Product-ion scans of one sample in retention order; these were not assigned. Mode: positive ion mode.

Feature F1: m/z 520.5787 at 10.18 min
peak_mz	Height
520.580	100.0
268.301	28.2
282.315	26.2
286.307	22.1
478.537	21.7
518.530	21.3
518.576	17.2
271.317	14.6
284.333	14.2
337.085	14.2

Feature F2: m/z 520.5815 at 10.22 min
peak_mz	Height
520.580	100.0
124.088	16.2
270.314	15.9
282.314	15.7
441.812	15.2
473.389	15.0
268.294	14.3
126.113	13.0
423.237	12.6
289.252	12.3

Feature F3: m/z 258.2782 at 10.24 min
peak_mz	Height
175.062	100.0
188.069	29.8
176.066	13.7
147.068	12.3
146.059	10.6
189.075	7.4
160.075	5.9
202.079	5.8
133.089	4.7
133.054	4.5

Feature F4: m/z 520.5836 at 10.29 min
peak_mz	Height
520.583	100.0
518.561	22.4
232.109	13.1
155.044	11.9
111.094	11.3
517.505	11.1
471.439	10.9
109.100	10.4
506.585	10.4
476.268	10.1

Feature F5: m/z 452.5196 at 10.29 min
peak_mz	Height
452.518	100.0
187.035	14.0
405.263	13.6
256.269	13.3
413.268	11.7
95.093	11.0
123.045	10.0
123.084	8.9
165.111	8.9
410.430	8.6

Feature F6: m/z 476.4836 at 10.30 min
peak_mz	Height
476.488	100.0
166.105	14.9
256.259	13.9
431.320	12.8
121.105	10.6
301.169	10.3
415.286	10.0
203.170	9.1
351.177	9.1
187.153	8.6

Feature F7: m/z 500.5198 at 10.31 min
peak_mz	Height
500.519	100.0
497.556	26.6
498.555	18.6
269.294	9.7
286.310	8.5
122.100	8.1
343.220	7.6
498.335	7.6
443.381	7.4
97.067	6.7

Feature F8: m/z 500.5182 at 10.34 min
peak_mz	Height
500.519	100.0
497.550	19.9
498.549	11.7
254.287	9.2
457.398	6.2
133.066	5.7
223.097	5.7
112.121	5.6
171.134	5.6
155.101	5.4

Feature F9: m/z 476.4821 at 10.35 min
peak_mz	Height
476.481	100.0
256.266	28.4
111.098	16.9
137.061	14.2
163.111	13.1
235.104	12.9
473.409	12.3
205.156	12.1
151.094	11.7
162.059	11.6

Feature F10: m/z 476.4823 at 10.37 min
peak_mz	Height
476.483	100.0
474.363	14.4
151.150	10.1
163.119	9.3
202.955	9.0
105.087	8.5
197.032	8.3
379.389	8.2
270.315	8.1
207.142	7.9

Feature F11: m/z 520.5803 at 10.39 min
peak_mz	Height
520.583	100.0
254.286	38.5
480.515	35.7
518.546	25.9
518.429	24.9
282.314	21.9
268.299	21.4
518.494	20.3
466.491	18.8
195.099	17.8

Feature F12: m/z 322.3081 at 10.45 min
peak_mz	Height
322.309	100.0
107.087	11.2
110.063	11.2
193.061	9.6
247.113	9.6
168.156	9.1
175.082	9.0
250.219	8.8
281.151	8.8
123.092	8.6

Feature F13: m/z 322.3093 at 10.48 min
peak_mz	Height
322.308	100.0
320.176	12.5
155.145	12.0
279.129	11.0
199.147	10.8
159.102	10.4
181.086	10.2
261.135	10.2
109.073	9.9
235.128	9.7

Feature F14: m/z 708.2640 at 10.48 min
peak_mz	Height
667.239	100.0
668.239	43.8
669.239	34.9
287.310	18.7
670.241	18.4
184.075	16.0
510.565	14.6
579.972	13.7
708.268	13.7
438.518	12.2

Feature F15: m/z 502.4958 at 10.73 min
peak_mz	Height
500.520	100.0
502.499	45.8
371.202	14.9
410.401	12.4
181.188	11.4
239.090	11.0
193.114	10.9
301.132	10.9
350.335	10.2
119.073	9.9

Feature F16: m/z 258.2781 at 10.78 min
peak_mz	Height
175.062	100.0
147.068	23.6
188.072	19.7
176.068	10.4
189.075	6.7
162.052	5.9
186.054	5.5
118.066	4.5
155.133	3.9
174.048	3.8

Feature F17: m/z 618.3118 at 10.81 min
peak_mz	Height
521.223	100.0
523.223	35.0
333.067	34.4
522.231	28.1
335.066	27.9
315.058	16.4
524.221	14.2
579.299	14.1
256.265	11.5
316.063	11.1

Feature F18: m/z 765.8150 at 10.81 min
peak_mz	Height
480.512	100.0
184.070	23.5
481.517	21.2
482.515	11.7
707.520	8.3
288.196	7.8
185.069	6.8
164.006	6.7
284.164	6.1
286.180	5.9

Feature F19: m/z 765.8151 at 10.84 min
peak_mz	Height
480.513	100.0
481.513	41.5
184.071	34.8
164.008	21.2
763.485	10.1
185.077	10.0
288.192	8.1
763.599	7.6
123.119	6.4
125.008	6.3

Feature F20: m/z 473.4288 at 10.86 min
peak_mz	Height
109.102	100.0
471.339	94.9
466.502	76.0
371.249	74.7
339.757	73.4
130.097	72.1
141.092	70.9
383.210	70.9
169.869	69.6
305.269	68.4

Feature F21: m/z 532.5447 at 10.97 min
peak_mz	Height
532.545	100.0
529.553	9.7
176.063	9.6
504.553	9.1
530.532	8.4
453.374	8.2
167.103	7.5
332.343	7.4
161.099	7.3
282.313	7.3

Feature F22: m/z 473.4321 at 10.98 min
peak_mz	Height
217.118	100.0
471.326	91.9
470.430	77.5
428.217	74.8
209.080	73.9
471.419	65.8
177.069	64.8
200.971	63.1
275.085	61.3
473.437	59.5

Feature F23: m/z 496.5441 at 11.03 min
peak_mz	Height
496.544	100.0
494.565	74.2
254.283	45.6
268.300	17.9
478.530	11.8
272.294	11.6
258.278	11.2
282.311	10.3
286.310	10.1
269.300	8.6

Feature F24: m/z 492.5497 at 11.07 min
peak_mz	Height
492.548	100.0
490.533	60.0
270.312	39.2
254.280	29.6
233.108	20.0
345.277	19.5
240.268	18.9
126.077	18.1
137.093	18.1
438.475	18.1

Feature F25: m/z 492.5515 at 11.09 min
peak_mz	Height
490.535	100.0
242.280	85.5
270.317	65.1
256.264	61.3
268.297	57.0
238.254	49.5
200.245	43.0
107.056	39.8
379.056	38.7
268.322	37.7

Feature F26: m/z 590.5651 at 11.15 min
peak_mz	Height
590.564	100.0
587.505	18.5
420.171	18.3
209.117	18.0
297.080	17.8
284.284	17.6
205.132	17.1
292.292	15.7
264.264	15.2
347.285	15.2

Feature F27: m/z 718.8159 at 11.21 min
peak_mz	Height
184.074	100.0
510.558	53.7
718.822	41.7
468.533	21.0
529.197	20.1
323.045	19.4
185.072	19.1
226.952	18.8
380.171	18.8
700.740	18.8

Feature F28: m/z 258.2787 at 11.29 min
peak_mz	Height
175.062	100.0
176.067	20.9
188.071	19.7
147.069	19.3
186.054	13.8
189.079	13.3
146.061	11.2
133.052	7.1
202.083	6.7
118.065	6.5

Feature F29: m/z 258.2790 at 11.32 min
peak_mz	Height
175.062	100.0
188.072	15.7
147.067	11.4
176.065	6.6
158.058	6.4
174.056	6.2
186.056	6.0
190.081	5.4
215.170	4.9
49.020	4.5

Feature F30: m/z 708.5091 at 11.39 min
peak_mz	Height
607.395	100.0
663.454	93.4
608.393	73.7
664.463	40.6
551.328	37.4
552.331	25.7
260.159	18.6
393.325	18.0
609.454	18.0
495.266	16.4

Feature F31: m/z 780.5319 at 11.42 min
peak_mz	Height
663.449	100.0
607.388	55.7
664.456	40.4
551.327	38.9
118.087	35.7
116.072	22.6
113.108	21.9
122.097	18.7
608.395	17.5
124.088	15.8

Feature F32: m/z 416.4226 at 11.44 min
peak_mz	Height
416.421	100.0
144.102	9.4
153.121	9.4
199.141	9.4
125.130	8.8
261.141	8.8
414.379	8.2
371.297	7.6
297.132	7.5
319.225	6.7

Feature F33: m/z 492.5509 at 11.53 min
peak_mz	Height
492.549	100.0
242.248	23.2
490.517	21.8
248.177	13.9
490.530	13.6
478.535	13.5
270.314	11.4
391.354	11.4
271.336	10.8
243.282	10.3

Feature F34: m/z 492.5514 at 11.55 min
peak_mz	Height
492.551	100.0
242.282	19.1
268.293	15.6
242.250	11.0
254.287	9.1
490.503	8.8
293.137	7.6
297.174	7.2
335.181	6.6
490.384	6.6

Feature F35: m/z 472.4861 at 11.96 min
peak_mz	Height
472.485	100.0
469.537	23.9
236.134	12.7
470.535	11.7
166.100	11.5
237.101	11.5
470.345	10.8
324.374	10.1
167.090	9.9
233.117	9.9

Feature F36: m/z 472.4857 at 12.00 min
peak_mz	Height
472.488	100.0
469.544	18.7
255.289	10.5
189.156	10.3
411.444	10.2
429.366	9.8
241.999	9.7
470.317	9.5
113.093	9.3
378.305	9.2

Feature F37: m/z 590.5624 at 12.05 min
peak_mz	Height
590.562	100.0
588.529	21.1
152.121	18.3
254.281	17.9
123.044	16.6
588.468	16.1
282.313	15.9
525.274	15.9
180.174	14.2
311.157	13.7

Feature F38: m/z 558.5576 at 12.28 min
peak_mz	Height
558.559	100.0
516.510	10.9
517.510	10.1
441.302	8.2
373.072	7.3
286.308	7.1
254.289	6.9
276.127	6.8
394.438	6.8
176.078	6.7

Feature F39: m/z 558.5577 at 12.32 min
peak_mz	Height
558.557	100.0
288.296	19.4
513.465	18.2
541.544	17.4
181.086	15.4
284.300	14.7
516.509	13.9
456.158	13.7
138.063	11.7
163.151	11.3

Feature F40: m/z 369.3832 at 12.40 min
peak_mz	Height
324.322	100.0
230.145	23.8
119.088	16.8
164.108	16.3
241.082	14.3
289.181	14.3
176.060	14.1
271.162	13.8
268.260	13.4
245.058	13.1

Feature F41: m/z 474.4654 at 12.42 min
peak_mz	Height
472.486	100.0
258.280	15.5
315.148	14.6
474.461	14.3
313.073	11.9
112.090	11.7
175.096	11.7
301.217	11.5
376.012	10.9
132.096	10.5

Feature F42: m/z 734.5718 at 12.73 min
peak_mz	Height
184.074	100.0
734.574	20.7
732.827	18.6
494.569	17.4
474.881	11.2
479.353	10.9
507.098	10.6
223.180	10.4
341.308	10.1
573.343	10.1

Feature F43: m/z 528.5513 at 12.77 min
peak_mz	Height
528.552	100.0
526.583	72.7
525.587	38.4
283.317	29.6
507.568	23.8
254.280	22.8
269.296	19.3
195.111	18.8
199.074	18.0
282.307	18.0

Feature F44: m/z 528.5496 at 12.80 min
peak_mz	Height
525.584	100.0
528.548	94.4
526.583	42.6
255.286	38.2
254.282	30.9
508.539	16.2
97.078	14.7
258.276	14.7
283.316	14.7
125.079	14.0

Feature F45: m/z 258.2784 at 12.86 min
peak_mz	Height
175.062	100.0
188.071	25.8
146.060	20.0
147.070	17.8
186.052	12.8
159.091	8.7
176.064	7.8
118.071	6.8
116.113	6.7
162.062	6.5

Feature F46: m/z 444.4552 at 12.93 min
peak_mz	Height
444.458	100.0
273.150	14.0
158.101	13.2
114.094	12.5
208.093	12.5
117.075	12.3
261.179	11.7
415.253	11.1
375.211	10.9
124.083	10.6

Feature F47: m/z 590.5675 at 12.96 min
peak_mz	Height
590.562	100.0
284.287	47.2
124.087	38.9
197.109	38.4
587.500	38.4
277.212	35.2
494.574	31.9
233.178	30.1
282.308	29.2
355.176	29.2

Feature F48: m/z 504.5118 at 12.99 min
peak_mz	Height
504.513	100.0
114.129	20.5
501.459	20.2
97.076	19.6
164.115	19.3
134.015	17.7
277.248	17.7
149.021	17.4
123.113	17.1
163.141	17.1

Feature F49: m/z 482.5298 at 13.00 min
peak_mz	Height
480.551	100.0
482.530	87.6
254.283	25.2
258.276	16.6
464.518	14.0
226.251	7.3
240.264	7.2
255.288	6.0
259.277	4.5
282.312	4.1

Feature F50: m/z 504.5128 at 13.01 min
peak_mz	Height
504.513	100.0
502.501	23.1
488.479	21.2
209.103	20.4
436.281	19.3
466.513	18.5
302.059	16.8
124.034	16.0
181.059	16.0
95.091	15.8

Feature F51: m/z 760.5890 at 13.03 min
peak_mz	Height
184.072	100.0
494.568	18.6
185.074	14.1
559.451	5.9
757.551	5.7
760.583	5.5
354.192	5.3
161.129	4.9
522.591	4.5
340.298	4.5

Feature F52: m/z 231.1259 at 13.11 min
peak_mz	Height
149.072	100.0
148.087	87.0
149.093	31.9
131.060	27.1
189.113	23.5
129.077	20.6
213.107	20.2
150.072	17.0
133.078	14.3
106.065	13.9

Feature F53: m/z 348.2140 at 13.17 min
peak_mz	Height
230.139	100.0
231.139	35.9
206.141	27.1
148.088	21.4
248.146	19.5
207.151	16.9
165.110	16.0
149.090	14.5
227.207	11.7
107.060	11.6

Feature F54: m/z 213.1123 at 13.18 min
peak_mz	Height
213.112	100.0
173.095	23.7
146.085	22.0
197.073	18.1
132.066	17.5
187.128	15.4
121.083	15.0
147.084	14.3
131.064	14.1
155.051	13.3

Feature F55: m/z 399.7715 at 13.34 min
peak_mz	Height
339.218	100.0
321.207	99.2
357.230	22.9
358.248	21.0
264.266	20.8
184.071	20.2
319.851	19.6
313.203	18.2
272.161	16.3
322.215	16.3

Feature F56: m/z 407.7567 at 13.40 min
peak_mz	Height
184.072	100.0
295.189	92.8
313.204	88.5
264.262	61.3
331.215	37.3
355.197	35.1
339.215	34.1
355.274	34.1
332.224	31.5
394.288	28.0

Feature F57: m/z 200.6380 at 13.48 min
peak_mz	Height
115.979	100.0
131.974	63.0
143.996	47.8
141.972	34.7
97.994	28.8
154.158	16.8
124.992	15.9
117.997	15.3
152.063	15.3
113.981	15.0

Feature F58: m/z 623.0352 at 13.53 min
peak_mz	Height
623.034	100.0
478.882	39.4
539.999	35.1
478.034	33.3
338.393	31.6
477.984	30.3
495.980	27.7
204.893	27.3
291.960	26.0
143.926	25.5

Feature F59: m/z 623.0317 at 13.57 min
peak_mz	Height
623.027	100.0
475.148	34.0
616.048	31.9
192.876	30.3
332.234	28.7
278.242	28.2
357.969	28.2
540.008	26.1
542.717	25.0
462.930	23.9

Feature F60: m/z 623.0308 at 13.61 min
peak_mz	Height
623.034	100.0
540.006	73.2
489.947	38.5
620.964	33.3
498.485	31.0
558.024	30.5
396.933	28.2
604.473	28.2
541.009	26.3
353.957	25.8

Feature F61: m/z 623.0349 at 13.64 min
peak_mz	Height
623.029	100.0
540.005	45.6
477.991	36.8
161.058	34.2
429.431	33.4
557.877	29.8
356.996	28.1
544.756	27.2
212.929	26.3
575.919	25.9

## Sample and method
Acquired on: maXis
Run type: blank
Dataset: WinCF pH Experiment Dec 2015
Repository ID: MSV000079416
